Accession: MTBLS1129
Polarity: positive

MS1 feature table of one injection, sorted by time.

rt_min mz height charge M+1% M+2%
2.71 830.196 1.1e4 1 27 -
2.71 793.381 9.9e3 - - -
2.71 830.797 9.6e3 - - -
2.71 766.959 9.3e3 - - -
2.71 957.695 9.3e3 2 96 -
2.71 793.183 9.1e3 1 16 -
2.71 506.626 7.0e3 3 81 -
2.71 787.119 6.9e3 2 138 -
2.71 958.449 6.3e3 - - -
2.71 830.997 5.8e3 - - -
2.71 792.984 5.4e3 1 61 -
2.71 688.336 5.4e3 - - -
2.71 630.100 5.4e3 - - -
2.71 767.163 5.2e3 - - -
2.71 991.226 4.9e3 2 93 -
2.71 330.206 4.7e3 - - -
2.71 630.298 4.2e3 - - -
2.71 953.707 4.2e3 2 104 -
2.71 967.431 4.2e3 1 26 -
2.71 905.027 3.7e3 - - -
2.71 860.172 3.6e3 2 52 -
2.71 915.451 3.6e3 - - -
2.71 629.895 3.5e3 - - -
2.71 796.854 3.5e3 2 64 -
2.71 905.222 3.4e3 - - -
2.71 957.446 3.4e3 - - -
2.71 773.949 3.3e3 - - -
2.71 763.166 3.3e3 - - -
2.71 638.970 3.3e3 - - -
2.71 990.978 3.2e3 2 161 -
2.71 393.759 2.9e3 - - -
2.71 859.920 2.8e3 2 114 -
2.71 630.500 2.7e3 - - -
2.71 638.807 2.7e3 3 110 -
2.71 770.950 2.6e3 - - -
2.71 904.626 2.6e3 - - -
2.71 837.989 2.6e3 - - -
2.71 838.185 2.6e3 - - -
2.71 207.125 2.5e3 - - -
2.71 783.375 2.5e3 - - -
2.71 947.960 1.8e4 - - -
2.71 766.765 1.4e4 - - -
2.71 787.369 1.0e4 2 58 -
2.71 958.193 8.7e3 1 15 -
2.71 793.582 7.9e3 - - -
2.71 766.162 6.1e3 - - -
2.71 793.782 5.0e3 - - -
2.71 763.366 4.9e3 - - -
2.71 953.954 4.5e3 2 66 -
2.71 755.566 4.4e3 - - -
2.71 774.152 4.1e3 - - -
2.71 789.983 3.9e3 - - -
2.71 493.785 3.8e3 2 58 -
2.71 763.563 3.5e3 - - -
2.71 967.184 3.4e3 2 98 -
2.71 915.196 3.2e3 2 92 -
2.71 873.425 2.9e3 - - -
2.71 346.197 2.8e3 - - -
2.71 783.624 2.8e3 - - -
2.71 963.439 2.7e3 - - -
2.71 789.582 2.6e3 - - -
2.71 763.766 2.6e3 - - -
2.72 755.363 3.9e3 - - -
2.72 789.777 3.6e3 - - -
2.72 755.767 3.2e3 - - -
2.72 346.201 2.8e3 - - -
2.72 826.991 2.7e3 - - -
2.72 826.789 2.7e3 - - -
2.72 749.371 7.4e3 2 57 -
2.72 583.499 6.5e3 - - -
2.72 640.325 6.2e3 2 74 -
2.72 749.123 5.1e3 2 130 -
2.72 729.370 4.9e3 - - -
2.72 729.620 3.6e3 - - -
2.72 662.308 2.7e3 2 80 -
2.73 583.700 9.8e3 - - -
2.73 583.900 9.1e3 - - -
2.73 486.584 9.0e3 - - -
2.73 486.418 5.8e3 3 133 -
2.73 584.101 5.0e3 - - -
2.73 584.303 2.6e3 - - -
2.73 255.010 2.4e3 - - -
2.73 517.265 5.3e3 2 55 -
2.73 737.389 3.7e3 2 67 -
2.73 495.287 2.8e3 - - -
2.73 735.963 2.6e3 - - -
2.74 491.932 7.6e3 3 72 -
2.74 506.270 5.4e3 2 53 -
2.74 517.260 5.4e3 2 54 -
2.74 736.161 3.0e3 - - -
2.74 304.151 9.2e3 1 15 -
2.74 478.488 8.6e3 - - -
2.74 264.161 6.8e3 - - -
2.74 205.086 6.0e3 - - -
2.74 283.482 5.2e3 - - -
2.74 115.054 2.6e3 - - -
2.74 241.995 2.6e3 - - -
2.75 478.239 9.4e3 2 56 -
2.75 145.065 6.7e3 - - -
2.75 240.124 6.3e3 - - -
2.75 637.316 4.5e3 3 97 -
2.75 437.233 1.5e4 1 16 -
2.75 538.783 8.9e3 2 35 -
2.75 415.253 5.4e3 - - -
2.75 431.230 3.2e3 - - -
2.75 438.233 2.9e3 - - -
2.75 218.977 2.7e3 - - -
2.76 300.199 1.2e4 2 32 -
2.76 538.531 7.9e3 2 75 -
2.76 220.026 3.2e3 - - -
2.76 360.237 4.5e3 - - -
2.76 688.774 3.4e3 1 34 -
2.76 526.263 3.1e3 - - -
2.77 525.863 4.0e3 - - -
2.77 657.085 2.6e3 - - -
2.78 615.559 6.4e3 - - -
2.78 492.450 5.7e3 - - -
2.78 526.065 3.4e3 - - -
2.78 507.935 2.9e3 3 91 -
2.78 608.305 2.5e3 3 59 -
2.78 492.650 8.1e3 - - -
2.78 492.850 5.9e3 - - -
2.78 615.811 5.0e3 - - -
2.78 397.225 3.7e3 - - -
2.78 611.339 2.5e3 - - -
2.79 248.223 9.2e3 - - -
2.79 911.946 3.8e3 2 93 -
2.79 493.050 3.1e3 - - -
2.79 236.070 3.0e3 - - -
2.79 218.974 2.9e3 - - -
2.79 441.786 4.5e3 2 55 -
2.79 882.566 3.9e3 1 51 -
2.79 256.954 3.3e3 - - -
2.79 442.925 2.9e3 - - -
2.80 481.748 2.5e3 - - -
2.80 555.361 3.6e3 1 35 -
2.81 274.965 4.0e3 - - -
2.81 282.907 3.7e3 - - -
2.81 462.254 3.2e3 - - -
2.81 218.977 3.2e3 - - -
2.81 145.001 3.2e3 - - -
2.81 443.268 6.5e3 3 63 -
2.82 220.026 3.1e3 - - -
2.82 258.130 2.8e3 - - -
2.82 578.304 3.5e3 3 82 -
2.83 89.507 2.6e3 - - -
2.84 476.305 1.8e4 1 17 -
2.84 481.263 9.9e3 1 24 -
2.84 245.917 2.8e3 - - -
2.84 459.282 2.5e3 - - -
2.85 235.458 1.4e4 - - -
2.85 86.096 4.0e3 - - -
2.85 539.785 3.0e3 2 74 -
2.86 538.529 9.3e3 - - -
2.86 538.281 8.6e3 2 72 -
2.86 717.371 3.4e3 3 109 -
2.86 539.030 3.0e3 - - -
2.86 218.974 2.9e3 - - -
2.86 580.793 2.5e3 2 69 -
2.86 431.026 2.5e3 - - -
2.86 249.918 2.5e3 - - -
2.87 565.605 8.6e3 3 86 -
2.87 594.613 7.1e3 3 91 -
2.87 469.751 4.4e3 - - -
2.87 566.270 4.3e3 - - -
2.87 272.933 9.5e3 - - -
2.87 469.499 5.2e3 2 49 -
2.87 524.603 2.9e3 - - -
2.87 625.662 2.6e3 3 117 -
2.88 393.202 9.4e3 2 39 -
2.88 523.931 4.8e3 1 20 -
2.88 282.903 4.2e3 - - -
2.88 124.041 2.7e3 - - -
2.89 393.450 7.6e3 - - -
2.89 520.804 7.5e3 2 65 -
2.89 416.227 3.3e3 - - -
2.89 241.995 2.8e3 - - -
2.89 580.827 2.7e3 - - -
2.89 577.299 4.2e3 2 94 -
2.89 258.130 2.7e3 - - -
2.90 577.552 4.9e3 2 38 -
2.90 681.379 4.2e3 2 88 -
2.90 256.954 3.3e3 - - -
2.91 520.332 1.1e4 - - -
2.91 257.975 8.7e3 - - -
2.91 525.289 5.9e3 - - -
2.91 230.893 2.6e3 - - -
2.93 572.809 3.1e3 2 73 -
2.93 628.016 2.6e3 - - -
2.93 257.979 9.7e3 - - -
2.93 471.258 5.2e3 - - -
2.93 471.008 5.2e3 2 56 -
2.93 572.819 3.1e3 2 74 -
2.93 415.732 2.6e3 - - -
2.93 394.862 2.5e3 - - -
2.94 272.936 9.3e3 - - -
2.94 236.999 3.3e3 - - -
2.94 532.618 2.7e3 3 78 -
2.94 249.918 2.6e3 - - -
2.94 564.316 2.5e3 2 82 -
2.95 554.065 3.7e3 - - -
2.95 553.814 3.6e3 - - -
2.95 599.840 3.3e3 - - -
2.95 241.995 2.7e3 - - -
2.96 503.763 4.9e3 2 61 -
2.97 564.358 8.0e3 1 27 -
2.97 569.316 4.6e3 - - -
2.98 276.126 5.8e3 - - -
2.98 218.974 2.8e3 - - -
2.98 274.968 3.6e3 - - -
2.99 612.333 1.1e4 1 31 -
2.99 459.483 3.7e3 2 30 -
2.99 374.228 3.2e3 1 24 -
2.99 613.329 2.9e3 - - -
2.99 611.969 2.6e3 - - -
3.00 459.231 3.9e3 2 62 -
3.00 219.150 3.7e3 - - -
3.00 325.645 3.3e3 2 34 -
3.00 241.130 3.6e3 - - -
3.01 183.184 1.1e4 1 12 -
3.01 265.220 6.8e3 - - -
3.01 436.752 4.3e3 2 64 -
3.02 88.022 5.6e3 - - -
3.02 100.112 5.0e3 - - -
3.02 229.143 3.5e3 - - -
3.02 282.903 4.1e3 - - -
3.02 779.360 2.6e3 - - -
3.02 241.995 2.6e3 - - -
3.03 220.026 3.1e3 - - -
3.03 779.562 2.7e3 - - -
3.03 652.027 2.5e3 3 99 -
3.03 783.851 4.5e3 2 88 -
3.04 608.384 5.8e3 - - -
3.04 245.917 2.5e3 - - -
3.04 195.962 2.5e3 - - -
3.04 784.351 3.6e3 2 51 -
3.04 147.037 2.5e3 - - -
3.05 271.916 3.0e3 - - -
3.05 536.239 2.9e3 2 55 -
3.05 695.820 3.9e3 2 70 -
3.05 218.977 3.1e3 - - -
3.06 270.208 3.2e3 - - -
3.06 695.568 3.0e3 2 129 -
3.06 230.889 3.0e3 - - -
3.06 236.070 2.9e3 - - -
3.06 927.416 4.6e3 3 87 -
3.06 927.087 3.6e3 3 121 -
3.07 540.041 5.9e3 - - -
3.07 539.790 4.7e3 2 85 -
3.07 270.205 2.6e3 - - -
3.07 360.213 2.6e3 - - -
3.08 719.378 2.4e3 3 121 -
3.08 491.730 2.6e3 2 69 -
3.09 556.989 1.2e4 3 83 -
3.09 652.409 4.1e3 1 25 -
3.09 834.976 3.1e3 2 80 -
3.09 569.640 3.0e3 3 90 -
3.09 220.023 2.7e3 - - -
3.10 326.068 3.3e3 - - -
3.10 236.999 3.2e3 - - -
3.10 427.480 2.5e3 2 39 -
3.10 257.975 8.3e3 - - -
3.11 218.977 2.8e3 - - -
3.12 245.914 2.6e3 - - -
3.12 726.345 3.0e3 2 81 -
3.13 470.759 5.9e3 2 53 -
3.13 422.550 5.7e3 3 68 -
3.13 633.319 4.8e3 2 67 -
3.13 471.259 3.2e3 2 35 -
3.13 435.198 2.5e3 3 59 -
3.13 282.903 4.2e3 - - -
3.14 274.968 3.8e3 - - -
3.14 752.645 2.7e3 - - -
3.15 752.635 3.1e3 2 57 -
3.15 752.387 2.7e3 2 116 -
3.15 229.139 1.1e4 1 15 -
3.15 217.107 7.4e3 - - -
3.15 713.420 5.4e3 1 41 -
3.15 173.080 3.5e3 - - -
3.15 241.995 2.5e3 - - -
3.16 260.185 5.0e3 - - -
3.16 559.344 3.6e3 - - -
3.16 840.450 3.4e3 1 61 -
3.16 439.698 3.0e3 2 40 -
3.17 358.712 7.5e3 2 39 -
3.17 460.255 2.8e3 - - -
3.17 377.688 2.4e3 - - -
3.17 204.106 6.2e3 - - -
3.17 218.974 3.0e3 - - -
3.17 716.421 2.9e3 1 35 -
3.17 145.006 2.9e3 - - -
3.18 219.899 2.6e3 - - -
3.19 241.105 3.0e3 - - -
3.20 521.802 5.4e3 2 69 -
3.20 188.069 3.0e3 - - -
3.20 145.001 3.0e3 - - -
3.21 913.071 2.5e3 - - -
3.21 282.907 4.4e3 - - -
3.21 710.612 2.7e3 - - -
3.21 710.505 2.6e3 - - -
3.22 271.916 3.2e3 - - -
3.22 913.211 2.8e3 - - -
3.22 219.896 2.5e3 - - -
3.22 452.228 2.5e3 - - -
3.22 230.889 2.4e3 - - -
3.22 245.917 2.7e3 - - -
3.22 799.190 2.5e3 - - -
3.23 619.347 2.6e3 - - -
3.24 689.901 3.0e3 2 81 -
3.25 367.041 4.1e3 - - -
3.25 218.974 2.7e3 - - -
3.26 215.050 1.3e4 - - -
3.26 450.039 1.2e4 1 17 12
3.26 622.349 7.8e3 2 78 -
3.26 472.019 6.2e3 - - -
3.26 296.185 4.7e3 - - -
3.26 411.004 3.7e3 - - -
3.26 641.322 3.4e3 2 71 -
3.26 633.338 3.2e3 2 59 -
3.26 427.883 2.8e3 3 75 -
3.27 259.203 1.2e4 1 14 -
3.27 682.341 3.3e3 2 65 -
3.27 406.048 4.7e3 - - -
3.27 282.907 4.1e3 - - -
3.27 230.889 2.5e3 - - -
3.28 236.073 2.6e3 - - -
3.28 553.780 9.4e3 2 34 -
3.28 553.531 7.8e3 2 79 -
3.28 258.133 2.4e3 - - -
3.29 203.063 8.6e3 - - -
3.29 737.701 5.1e3 3 112 -
3.29 241.999 2.6e3 - - -
3.30 315.074 3.9e3 - - -
3.30 271.916 3.1e3 - - -
3.30 299.109 1.9e4 1 12 -
3.30 282.903 4.4e3 - - -
3.30 145.001 2.6e3 - - -
3.31 315.079 3.8e3 - - -
3.32 732.840 6.1e3 - - -
3.32 976.113 4.6e3 3 164 -
3.32 733.088 4.4e3 - - -
3.32 742.327 3.4e3 - - -
3.32 666.858 3.2e3 2 72 -
3.32 742.073 2.7e3 2 81 -
3.32 218.977 2.7e3 - - -
3.32 732.339 4.2e3 1 56 -
3.32 369.144 3.7e3 - - -
3.32 725.014 2.9e3 2 44 -
3.32 869.612 2.5e3 - - -
3.33 185.114 9.0e3 - - -
3.33 952.521 5.2e3 - - -
3.33 659.824 5.0e3 - - -
3.33 870.013 2.8e3 - - -
3.33 850.065 2.7e3 - - -
3.33 285.131 2.6e3 - - -
3.33 247.086 2.5e3 - - -
3.33 939.960 1.6e4 - - -
3.33 939.846 1.5e4 - - -
3.33 766.779 1.4e4 - - -
3.33 830.590 1.1e4 - - -
3.33 939.740 1.1e4 - - -
3.33 705.560 1.0e4 - - -
3.33 830.760 9.1e3 - - -
3.33 905.914 8.5e3 - - -
3.33 906.099 8.1e3 - - -
3.33 712.225 7.8e3 - - -
3.33 769.699 6.6e3 - - -
3.33 857.470 6.4e3 - - -
3.33 996.506 6.1e3 - - -
3.33 779.792 4.7e3 - - -
3.33 830.930 4.4e3 - - -
3.33 849.962 3.3e3 - - -
3.33 944.174 3.0e3 - - -
3.33 869.813 3.0e3 - - -
3.33 713.952 3.0e3 - - -
3.33 848.368 2.6e3 - - -
3.33 848.264 2.5e3 - - -
3.34 846.270 1.7e4 - - -
3.34 712.085 1.1e4 - - -
3.34 846.465 7.5e3 - - -
3.34 857.575 7.3e3 - - -
3.34 996.408 5.9e3 - - -
3.34 996.610 5.5e3 - - -
3.34 906.289 4.2e3 - - -
3.34 944.065 4.0e3 - - -
3.34 779.883 3.9e3 - - -
3.34 849.763 3.9e3 - - -
3.34 952.852 3.8e3 - - -
3.34 771.332 3.6e3 - - -
3.34 772.877 2.9e3 - - -
3.34 952.296 2.5e3 3 217 -
3.34 769.520 1.6e4 - - -
3.34 650.977 1.5e4 - - -
3.34 779.612 8.2e3 - - -
3.34 279.092 7.9e3 - - -
3.34 952.748 4.1e3 - - -
3.34 846.567 3.8e3 - - -
3.34 203.033 2.9e3 - - -
3.35 712.367 5.3e3 - - -
3.35 715.510 4.5e3 - - -
